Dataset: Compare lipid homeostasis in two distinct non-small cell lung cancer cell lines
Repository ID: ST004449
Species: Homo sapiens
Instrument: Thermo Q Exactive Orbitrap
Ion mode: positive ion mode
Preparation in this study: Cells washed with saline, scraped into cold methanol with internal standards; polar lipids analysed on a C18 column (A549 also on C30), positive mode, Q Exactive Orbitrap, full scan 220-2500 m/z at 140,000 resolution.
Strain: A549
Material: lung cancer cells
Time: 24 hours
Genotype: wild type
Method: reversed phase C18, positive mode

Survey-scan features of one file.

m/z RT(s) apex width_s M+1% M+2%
758.653 800 5.9e5 8 - -
770.605 800 5.9e5 7 58 -
852.775 800 5.4e5 24 - -
755.641 800 4.6e5 6 73 -
392.292 800 3.5e5 7 - -
859.515 800 3.0e5 9 - -
773.704 800 2.4e5 4 - -
759.657 801 1.0e6 8 - -
760.663 801 9.0e5 10 - -
462.297 801 4.0e5 5 - -
856.542 801 2.6e5 5 - -
775.710 801 2.2e5 5 - -
807.649 802 1.0e6 11 51 -
847.670 802 9.2e5 12 - -
825.685 802 7.4e5 6 - -
299.258 802 5.9e5 7 - -
827.563 802 4.4e5 5 54 87
668.521 802 3.3e5 5 - -
860.704 802 3.2e5 7 - -
843.730 802 2.3e5 17 - -
610.540 803 2.3e6 6 43 -
794.603 803 2.1e6 8 57 -
805.582 803 1.8e6 7 49 68
802.573 803 1.7e6 7 48 -
605.584 803 1.6e6 6 39 -
570.547 803 1.5e6 6 39 -
854.680 803 1.2e6 14 59 61
806.646 803 1.2e6 10 - -
846.668 803 7.5e5 12 - -
858.694 803 6.3e5 7 47 -
346.333 803 6.0e5 5 - -
782.723 803 5.2e5 29 50 -
824.554 803 5.2e5 6 52 -
664.623 803 5.1e5 6 32 -
853.687 803 3.7e5 7 - -
663.565 803 3.1e5 4 - -
853.778 803 3.1e5 17 - -
660.556 803 3.0e5 5 - -
926.800 804 4.3e5 32 72 -
851.682 804 3.0e5 8 85 -
1158.785 804 2.6e5 4 - -
846.624 804 2.6e5 11 - -
832.737 804 2.6e5 7 - -
563.503 804 2.2e5 14 - -
820.697 805 6.2e5 4 - -
603.493 805 3.1e5 19 - -
830.727 805 2.9e5 6 - -
784.664 806 9.0e5 9 - -
816.679 806 5.6e5 5 - -
826.715 806 4.3e5 5 - -
766.652 806 2.9e5 5 - -
850.679 806 2.8e5 9 - -
848.618 806 2.6e5 7 - -
636.556 807 2.6e5 5 - -
641.510 807 2.4e5 10 - -
817.677 807 2.8e6 3 - -
828.649 807 8.9e5 10 37 47
827.711 807 7.9e5 3 51 -
758.598 807 6.0e5 15 - -
829.723 807 5.2e5 6 - -
842.562 807 4.2e5 4 - -
831.652 807 3.8e5 4 - -
814.758 807 3.3e5 3 - -
798.600 808 2.8e6 7 50 28
805.729 808 2.2e6 7 54 69
819.680 808 2.0e6 3 - -
804.588 808 1.4e6 8 - -
823.696 808 1.3e6 3 64 -
820.582 808 1.0e6 6 47 -
801.608 808 7.1e5 6 - -
803.616 808 4.9e5 4 - -
871.617 808 4.4e5 8 - -
826.569 808 4.1e5 8 - -
850.628 808 4.1e5 12 - -
877.642 808 2.6e5 7 - -
796.617 809 2.3e6 9 50 -
867.609 809 1.7e6 6 68 61
891.652 809 1.1e6 8 65 -
832.658 809 8.2e5 7 - -
1012.726 809 7.7e5 6 70 -
833.661 809 7.5e5 9 41 -
370.354 809 5.3e5 28 - -
823.593 809 3.6e5 7 - -
826.626 809 3.6e5 9 - -
738.659 809 3.3e5 17 50 -
972.735 809 3.2e5 4 - -
1024.769 809 2.7e5 3 - -
931.757 809 2.3e5 22 - -
777.646 810 3.2e6 9 48 38
801.683 810 1.3e6 7 - -
785.670 810 6.0e5 15 62 -
648.628 810 3.1e5 4 - -
630.617 810 2.7e5 4 - -
768.589 811 4.2e5 9 - -
847.636 811 2.9e5 7 - -
748.580 811 2.7e5 9 - -
799.632 812 8.3e5 7 30 -
707.606 812 5.5e5 211 - -
921.686 812 4.6e5 11 - -
857.652 812 3.9e5 8 - -
